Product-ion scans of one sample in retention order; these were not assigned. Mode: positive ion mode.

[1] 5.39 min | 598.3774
124.075:1 126.091:2 180.102:100 181.105:12 182.108:1 303.171:11 304.173:3 305.184:5 470.263:2

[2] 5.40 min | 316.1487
83.085:1 108.081:1 110.097:2 120.080:2 121.090:3 124.075:7 126.091:2 134.095:1 138.090:4 166.083:1 180.102:100 181.105:11 196.058:1 204.033:12 206.049:18 222.044:10 223.049:1 224.059:18 225.064:2 240.055:10 241.059:2 242.070:16 243.073:2 258.067:4 303.169:3

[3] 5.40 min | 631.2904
180.102:50 231.986:6 303.171:8 329.118:47 330.117:15 331.134:48 342.125:7 347.127:72 348.132:20 349.145:60 357.278:10 359.127:9 361.138:11 365.138:88 366.143:26 367.152:100 368.149:11 377.136:18 379.152:8 385.144:13 399.127:6 449.270:7 452.187:21 453.187:9 454.206:18 456.215:21 464.236:8 466.227:6 467.271:6 493.195:10 506.195:17 508.209:49 509.211:12 510.230:39 511.234:14 631.281:84

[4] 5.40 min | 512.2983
126.092:2 147.116:3 180.102:100 181.107:13 181.130:4 303.167:28 304.176:7 305.184:4 306.189:3 316.142:21 317.151:11 318.160:27 318.658:3 327.162:4 329.118:9 331.131:17 332.134:3 347.130:12 348.128:7 349.141:27 350.144:4 357.278:11 365.139:20 366.140:7 367.156:41 368.159:8 379.158:3 431.245:2 449.258:6 455.206:2 456.213:5 467.262:10 468.270:5 475.310:3 509.234:2 510.236:3

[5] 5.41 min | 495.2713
81.071:7 125.084:6 126.089:7 135.117:6 142.939:25 150.095:6 154.075:12 163.115:6 166.086:19 168.104:19 169.102:11 180.102:100 181.102:11 183.086:6 189.130:6 201.164:8 293.191:10 322.269:6 323.156:6 344.174:9 345.189:8 395.225:22 396.221:5 413.235:17 414.243:15 419.245:6 431.241:18 449.254:7 467.258:6 493.290:9

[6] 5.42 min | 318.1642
80.049:4 81.070:1 83.085:2 96.080:1 97.101:2 120.081:3 121.090:3 124.076:6 125.078:1 126.090:2 133.102:2 134.098:2 135.105:1 137.060:7 138.062:1 138.090:6 158.998:1 162.024:1 178.052:1 180.101:100 181.105:9 196.070:1 198.051:2 204.035:7 206.048:18 207.052:3 210.045:2 222.043:11 224.059:20 225.060:2 236.061:3 240.054:13 242.069:16 243.073:2 254.082:1 258.065:5

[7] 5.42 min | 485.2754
60.080:1 81.070:2 85.029:2 102.093:1 103.038:4 114.059:1 162.111:100 163.116:9 180.099:3 278.153:1 324.165:10 325.167:1 342.177:2 426.193:12 427.199:3 437.255:1

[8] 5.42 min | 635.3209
180.101:36 204.034:6 213.968:9 224.064:12 329.117:15 331.131:45 333.143:7 335.135:20 343.129:9 347.132:25 348.129:13 349.144:90 350.148:21 359.120:6 361.141:13 365.137:24 366.143:13 367.152:100 368.160:18 379.154:6 385.139:13 395.222:8 400.123:6 403.164:7 413.237:9 454.203:7 456.215:30 457.217:14 475.218:7 508.205:16 509.220:8 510.224:51 511.229:29 632.281:20 633.299:19 635.312:35

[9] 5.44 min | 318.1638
80.049:21 81.069:4 83.085:3 120.080:3 124.077:4 126.090:4 137.058:5 166.087:3 180.103:100 181.103:19 203.118:3 204.035:7 206.049:22 207.054:3 212.019:3 215.122:3 218.050:3 222.041:4 223.076:3 224.061:20 236.935:4 240.055:13 242.069:11 243.047:3 243.074:3

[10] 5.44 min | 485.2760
93.068:3 102.091:4 161.096:3 162.113:100 163.115:13 324.163:7 325.166:3 385.203:3 426.197:11 427.199:3

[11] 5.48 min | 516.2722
133.103:3 161.126:3 180.103:4 318.963:2 395.224:11 413.176:2 413.239:9 414.239:3 429.230:26 430.237:16 431.243:12 435.246:3 447.242:35 448.243:11 449.256:15 450.263:7 463.284:8 464.300:3 465.251:100 466.253:20 467.270:10 468.264:5 472.316:2 488.261:2 493.247:3 495.267:6

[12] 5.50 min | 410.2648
135.117:58 317.043:45 337.257:100 341.169:47 355.267:99 391.280:78 407.354:46

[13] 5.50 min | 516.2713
144.098:4 199.151:5 217.123:3 228.182:4 299.136:3 365.320:4 369.174:3 383.329:9 413.232:8 429.234:32 430.220:4 430.249:5 431.239:4 447.240:54 448.239:13 449.258:10 450.268:4 463.287:11 464.292:6 465.249:100 466.254:32 467.261:8 469.241:4 493.249:4 514.353:3

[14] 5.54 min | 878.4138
308.126:100 309.129:19 310.131:2 326.136:14 327.140:2 593.263:5 594.263:2

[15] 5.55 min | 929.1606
286.139:5 308.124:100 309.129:20 310.136:6 326.137:19 644.009:63 645.044:5 809.972:6

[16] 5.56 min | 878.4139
308.126:100 309.129:16 310.132:2 326.135:14 327.133:1 593.259:3 594.264:1

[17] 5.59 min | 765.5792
95.085:2 149.133:2 161.133:2 173.132:1 175.149:2 181.121:1 187.150:1 189.163:1 195.143:3 215.182:2 223.168:1 229.194:2 235.167:2 241.193:1 243.214:2 261.184:2 263.195:1 319.238:3 321.258:2 337.253:20 338.252:4 339.267:7 340.269:2 355.264:80 356.269:18 357.279:100 358.281:30 359.281:2 373.273:83 374.275:24 375.284:5 376.295:1 391.283:33 392.287:9 435.261:1 470.264:1

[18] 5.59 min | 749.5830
123.079:3 147.116:5 149.137:5 159.115:3 161.133:5 175.147:4 182.128:3 191.142:3 195.137:7 201.056:3 201.163:7 215.176:5 229.198:8 243.212:8 249.186:4 257.222:3 261.186:4 275.198:3 286.143:7 293.142:3 299.141:5 337.252:5 338.256:4 339.268:16 340.263:5 355.262:26 356.265:8 357.278:100 358.283:31 359.293:5 373.276:19 374.282:4 391.286:8 413.262:5 447.245:4 747.401:4

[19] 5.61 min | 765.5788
109.102:1 147.116:1 149.131:1 161.132:2 167.104:1 175.149:2 181.123:2 189.163:1 195.138:2 199.150:1 201.165:2 207.137:2 209.153:2 215.180:2 221.158:2 243.210:1 261.185:1 263.201:1 275.198:1 319.249:1 321.257:1 337.254:10 338.255:3 339.266:7 340.274:2 355.263:45 356.267:12 357.279:100 358.282:26 359.287:5 373.274:54 374.276:16 375.287:7 376.290:2 391.285:20 392.287:6

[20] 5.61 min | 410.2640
95.085:10 107.085:10 133.103:6 139.073:8 147.116:22 150.132:8 159.117:12 175.144:8 176.155:7 187.148:8 193.126:7 201.163:7 209.142:9 211.154:8 215.178:10 216.186:6 241.157:8 247.167:14 259.173:7 261.143:6 261.190:6 275.202:12 277.183:6 319.245:9 337.252:23 338.260:7 339.267:17 355.264:76 356.269:31 357.278:100 358.279:38 373.275:33 374.276:11 392.247:10 395.226:17 408.324:8

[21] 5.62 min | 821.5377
357.282:19 373.277:6 413.240:13 415.281:5 417.342:5 429.237:24 430.252:6 431.252:26 432.265:10 437.258:9 447.241:100 448.244:16 449.259:46 450.254:9 451.255:7 465.249:52 466.250:6 467.266:33 468.271:6 599.374:6 600.376:10 601.366:7 608.375:6 609.890:6 617.379:11 618.897:6 625.373:5 626.375:11 626.883:5 627.392:9 628.395:6 787.517:16 805.528:70 806.534:47 807.529:6 808.550:6

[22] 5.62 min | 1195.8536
357.278:5 358.280:1 373.273:3 391.281:2 392.288:4 413.265:24 414.270:2 415.206:1 415.281:100 416.287:24 417.286:3 606.396:2 783.545:1 785.601:1 787.354:1 801.539:1 803.542:3 804.489:1 804.534:1 805.556:26 806.563:16 807.563:13 808.574:8 809.560:3 821.522:2 823.532:3 824.542:2

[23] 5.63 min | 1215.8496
437.265:3 447.252:1 805.558:1 814.018:1 820.498:1 821.523:34 822.526:17 823.541:100 824.540:45 825.544:18 826.538:1 826.579:1 827.546:6 828.549:3 829.567:3 841.552:2 842.544:1 1213.809:5

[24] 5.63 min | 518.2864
91.057:2 109.101:2 135.116:3 161.138:2 180.101:2 184.009:2 262.250:6 345.137:2 395.227:14 396.232:7 412.229:2 413.237:79 414.192:2 414.240:25 429.233:12 431.247:100 432.249:27 433.252:4 447.245:28 448.238:2 449.257:88 450.260:23 451.263:4 452.252:2 465.250:11 466.252:2 467.269:55 468.270:17 469.273:4 477.254:4 478.253:2 495.255:7 496.265:2 497.267:2 499.281:2 516.371:2

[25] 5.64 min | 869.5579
159.122:5 288.153:5 357.277:8 379.183:4 381.274:19 413.264:67 414.269:18 415.279:51 416.285:7 429.228:10 431.265:7 437.265:13 438.277:4 447.240:5 473.228:6 475.235:6 479.240:4 480.220:5 821.524:42 822.414:5 822.527:14 823.544:100 824.542:59 825.539:23 826.541:5

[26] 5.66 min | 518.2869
271.077:5 395.229:8 396.240:7 411.221:11 412.220:4 413.234:48 414.237:8 415.240:5 429.233:75 430.233:22 431.248:72 432.249:27 433.253:6 447.243:100 448.243:22 449.258:57 450.256:13 451.241:8 465.252:95 466.255:20 467.265:42 468.276:19 469.249:6 475.243:4 477.254:6 495.262:11

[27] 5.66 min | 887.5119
142.938:15 277.220:2 357.281:3 399.281:2 413.273:4 414.265:3 429.235:2 435.240:2 453.265:2 478.216:9 479.218:5 493.209:4 501.224:17 502.224:4 510.701:2 511.204:6 527.199:31 527.701:2 528.207:12 528.706:2 529.212:20 530.217:3 533.216:3 545.209:100 546.214:29 547.220:31 548.226:7 549.211:5 550.207:2 563.218:24 564.225:6 565.232:9 566.233:2 594.336:2 821.526:2 885.490:13

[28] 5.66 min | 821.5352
355.265:9 360.295:5 373.277:6 391.280:8 429.168:7 429.231:8 430.250:8 435.243:26 447.238:6 465.260:12 548.578:6 607.309:7 624.358:11 625.369:13 805.525:11 806.536:10 819.503:42 821.523:100

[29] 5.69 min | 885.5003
142.938:6 176.095:3 301.154:3 303.170:9 415.279:5 493.212:3 501.217:3 511.206:5 527.197:30 528.210:7 529.217:16 530.223:3 531.199:3 533.220:3 541.239:3 545.209:100 546.215:16 547.222:31 548.212:4 549.197:3 563.221:25 564.219:9 565.216:6 566.240:4 595.346:4 633.221:3 644.249:3 758.402:3 803.357:3 885.494:12

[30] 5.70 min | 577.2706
95.085:6 109.103:6 135.115:6 136.918:4 140.069:3 154.936:4 163.147:8 164.922:4 177.165:5 331.051:4 349.061:7 351.186:4 361.195:3 367.075:3 397.241:42 398.245:7 399.118:4 415.253:59 416.256:17 417.260:6 431.141:5 433.261:34 434.268:15 451.271:7 469.276:4 495.209:77 496.213:24 497.207:6 498.203:5 513.218:100 514.222:30 515.226:5 516.206:3 531.233:7 551.200:3 553.209:4

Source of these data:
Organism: Homo sapiens
Instrument: maXis
Preparation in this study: Fecal extracts analysed by C18 reversed-phase UHPLC coupled to a high-resolution Q-Exactive mass spectrometer.
Study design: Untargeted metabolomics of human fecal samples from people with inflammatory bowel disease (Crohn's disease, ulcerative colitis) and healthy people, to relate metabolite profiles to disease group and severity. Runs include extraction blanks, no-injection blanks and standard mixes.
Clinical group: healthy
Material: feces
Project: IBD Severity Part 2 Human Samples
Tags: Human, IBD, Fecal, Serum
